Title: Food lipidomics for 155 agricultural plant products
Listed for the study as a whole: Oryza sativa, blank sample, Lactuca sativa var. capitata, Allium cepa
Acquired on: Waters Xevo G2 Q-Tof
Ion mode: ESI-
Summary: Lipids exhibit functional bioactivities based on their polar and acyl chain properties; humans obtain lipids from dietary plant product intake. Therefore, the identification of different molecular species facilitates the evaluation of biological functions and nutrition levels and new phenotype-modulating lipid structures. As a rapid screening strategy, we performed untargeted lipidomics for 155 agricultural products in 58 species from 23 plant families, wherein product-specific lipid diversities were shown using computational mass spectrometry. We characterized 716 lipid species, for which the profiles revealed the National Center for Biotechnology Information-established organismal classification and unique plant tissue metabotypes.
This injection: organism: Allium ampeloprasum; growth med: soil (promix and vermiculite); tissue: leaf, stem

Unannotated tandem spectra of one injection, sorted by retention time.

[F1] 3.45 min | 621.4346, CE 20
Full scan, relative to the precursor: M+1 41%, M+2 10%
++++ 60-100%:
175.2885

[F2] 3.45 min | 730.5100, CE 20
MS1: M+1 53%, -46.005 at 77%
++ 5-25%:
162.8560; 548.2094; 694.4516
+++ 25-60%:
241.2177; 255.2327; 268.2262; 293.1770; 684.4805; 685.5203
++++ 60-100%:
119.0330; 162.8336; 504.4347; 692.3008

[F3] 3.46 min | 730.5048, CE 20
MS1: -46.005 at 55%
++ 5-25%:
255.2343; 379.1328
+++ 25-60%:
127.8608; 152.9965; 162.8405; 162.8533; 296.2367; 339.2383; 356.2318; 463.1173; 465.2552; 658.9426; 684.5153; 685.5432
++++ 60-100%:
101.0232; 241.2382; 696.2576

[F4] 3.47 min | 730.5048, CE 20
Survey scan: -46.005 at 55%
+++ 25-60%:
152.9957; 179.0615; 241.2159; 279.2391
++++ 60-100%:
255.2242; 256.2411

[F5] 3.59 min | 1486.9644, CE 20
+ 0-5%:
255.2273; 505.2528; 745.5199; 1486.9512
++ 5-25%:
741.4706; 742.4755; 744.4920
++++ 60-100%:
743.4871

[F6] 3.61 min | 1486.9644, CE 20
+ 0-5%:
255.2307; 742.4767
++ 5-25%:
741.4763; 744.4892
++++ 60-100%:
743.4881

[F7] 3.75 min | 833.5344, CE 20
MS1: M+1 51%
+ 0-5%:
145.0460; 222.9958; 235.0776; 242.0243; 325.2560; 392.2308; 415.2483; 553.2724; 553.3053; 571.3028
++ 5-25%:
255.2317; 256.2440; 278.2175; 280.2312; 391.2306; 554.2827
+++ 25-60%:
241.0067; 279.2367
++++ 60-100%:
277.2189; 833.5237

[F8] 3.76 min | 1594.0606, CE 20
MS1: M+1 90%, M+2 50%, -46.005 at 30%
+ 0-5%:
205.5340; 278.2205; 279.2229; 820.0759; 821.1343; 821.5283; 1395.8696; 1537.4904; 1548.0543
++ 5-25%:
319.2341; 513.3127; 514.3141; 773.5404; 774.5251; 819.6490; 1234.6702
+++ 25-60%:
277.2194; 820.5374
++++ 60-100%:
819.5283

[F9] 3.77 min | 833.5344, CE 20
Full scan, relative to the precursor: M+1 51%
+ 0-5%:
281.2189; 391.2155; 514.3232; 553.2774; 578.2906
++ 5-25%:
222.9954; 241.0023; 241.0180; 241.1380; 253.0996; 255.2325
+++ 25-60%:
278.2243; 279.2344
++++ 60-100%:
277.2174

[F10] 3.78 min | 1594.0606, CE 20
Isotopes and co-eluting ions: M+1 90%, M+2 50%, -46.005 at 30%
+ 0-5%:
383.6375; 774.4955; 820.4125; 1018.8860; 1548.0366; 1549.1154
++ 5-25%:
235.0717; 277.2219; 277.3478; 773.5250; 820.5089; 844.5403
+++ 25-60%:
513.3041; 820.5669
++++ 60-100%:
819.5373

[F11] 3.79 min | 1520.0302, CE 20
+ 0-5%:
279.2345
+++ 25-60%:
746.5101
++++ 60-100%:
745.5046

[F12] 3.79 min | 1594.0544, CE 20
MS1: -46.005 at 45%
+ 0-5%:
152.7714; 772.5378; 821.9836; 844.5121; 1548.1158
++ 5-25%:
278.2173; 513.2868; 773.4857; 820.5303; 846.5319; 1548.0049
+++ 25-60%:
277.2188; 773.5480; 819.6973
++++ 60-100%:
819.5284
